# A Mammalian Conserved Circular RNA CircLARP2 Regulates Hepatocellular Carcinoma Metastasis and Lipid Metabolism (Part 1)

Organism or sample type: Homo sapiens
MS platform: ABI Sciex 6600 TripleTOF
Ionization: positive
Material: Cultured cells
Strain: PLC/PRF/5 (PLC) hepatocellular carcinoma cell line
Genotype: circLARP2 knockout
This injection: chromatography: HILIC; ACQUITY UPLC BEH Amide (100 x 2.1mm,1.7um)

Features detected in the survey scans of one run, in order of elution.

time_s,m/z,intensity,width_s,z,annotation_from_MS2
358,422.105,1.4e5,5,1,
359,104.070,2.8e4,6,1,
359,87.043,2.5e4,11,1,C4H7O2+
362,241.155,8.8e4,5,1,C12H21N2O3+
363,231.170,5.3e4,5,-,
366,146.116,1.6e6,6,1,Deoxycarnitine; C7H16NO2 [M]+
369,406.130,5.9e4,3,-,
369,483.107,2.3e4,4,1,
370,285.155,5.4e4,3,1,
370,279.100,3.7e4,5,-,
370,422.104,3.5e4,5,-,
370,170.092,3.2e4,5,-,
370,171.087,2.7e4,3,1,
370,467.133,2.3e4,3,1,
371,160.132,2.3e5,5,1,
372,537.192,8.5e5,8,-,C16H40N2NaO12P2+
372,361.206,5.7e4,8,-,
373,104.106,1.9e5,7,1,
373,539.196,3.7e4,8,-,
373,221.018,3.5e4,13,-,
373,665.745,2.6e4,5,2,
373,86.096,2.0e4,5,-,
374,258.109,8.5e6,7,1,
374,515.211,1.1e6,5,1,C16H41N2O12P2+
374,553.165,7.6e4,8,-,C16H40KN2O12P2+
374,1051.394,4.8e4,5,1,
374,772.311,4.0e4,3,1,
374,810.265,3.0e4,5,1,
374,794.296,5.5e5,6,1,
374,343.196,5.8e4,5,1,
374,257.313,3.2e4,6,-,
375,538.193,1.5e5,8,-,
377,291.118,3.1e4,6,-,C11H19N2O7+
378,249.053,9.2e4,8,1,C8H13N2O5S+
379,271.035,3.1e4,5,-,
379,296.065,3.1e5,5,1,C8H20NO6P [M+K]+
379,311.122,2.2e4,8,1,C14H19N2O6+
380,280.092,1.4e6,5,1,
380,285.155,2.3e4,10,1,C12H21N4O4+
381,467.133,3.2e4,5,1,
381,247.128,2.2e4,6,1,C10H19N2O5+
382,203.051,3.3e5,4,1,
382,198.084,2.3e4,5,-,
383,178.058,6.4e4,5,1,
383,517.128,4.9e4,4,1,
383,124.086,2.8e4,16,-,
384,260.026,2.7e4,7,1,
385,238.044,1.4e5,4,1,
385,170.092,9.2e4,14,1,C7H12N3O2+
385,734.099,8.4e4,4,1,
385,971.139,7.4e4,4,1,
385,497.062,4.1e4,5,1,
385,987.108,2.6e4,5,1,
385,195.002,2.3e4,5,-,
385,216.062,1.3e5,4,1,
385,198.052,3.1e4,5,1,
385,750.072,2.3e4,6,-,
387,341.144,2.0e4,6,1,
389,365.104,5.8e4,6,1,
390,636.083,3.7e4,3,1,
390,381.077,2.6e4,6,1,
392,361.180,4.7e4,5,1,C13H25N6O6+
395,212.052,3.5e4,5,1,
395,190.070,2.0e4,4,-,N-acetyl-dl-glutamic acid; C7H11NO5 [M+H]+
399,83.060,2.0e4,8,-,
400,110.070,4.0e5,8,1,C5H8N3+
400,156.076,6.5e5,8,1,
400,148.059,5.0e5,5,1,glutamic acid; C5H9NO4 [M+H]+
400,130.049,3.1e5,5,1,
400,84.043,1.8e5,5,1,
400,102.054,5.5e4,5,1,
401,198.037,2.5e4,4,-,
402,134.044,2.3e4,5,1,
402,255.058,2.1e4,3,-,
403,429.156,2.0e4,4,1,
404,409.133,3.2e4,5,-,
404,425.107,2.4e4,5,1,C13H27KN2O9P+
409,666.130,4.9e4,5,1,
412,219.097,3.8e4,6,1,Gamma-Glutamylalanine; C8H14N2O5 [M+H]+
412,162.075,2.3e4,6,1,
415,227.114,2.1e4,8,1,Carnosine; C9H14N4O3 [M+H]+
415,355.073,5.1e4,4,1,
420,568.182,1.6e5,4,1,
420,584.157,3.6e4,4,1,
423,249.105,2.8e4,7,1,
425,205.082,4.6e4,7,1,C7H13N2O5+
427,245.113,1.7e5,5,1,
432,231.097,4.2e4,7,1,
435,345.105,2.1e4,6,1,
435,298.052,2.0e4,11,1,
436,664.115,8.9e5,4,1,
436,258.110,4.7e4,15,1,
437,542.067,2.5e5,5,1,
437,524.056,1.3e5,5,1,
437,332.562,1.2e5,7,2,
437,123.054,7.3e4,6,1,
437,428.034,2.9e4,5,1,
437,564.047,2.6e4,5,1,
438,262.103,2.8e4,6,1,C9H16N3O6+
440,335.073,2.3e5,3,1,C9H20O11P+
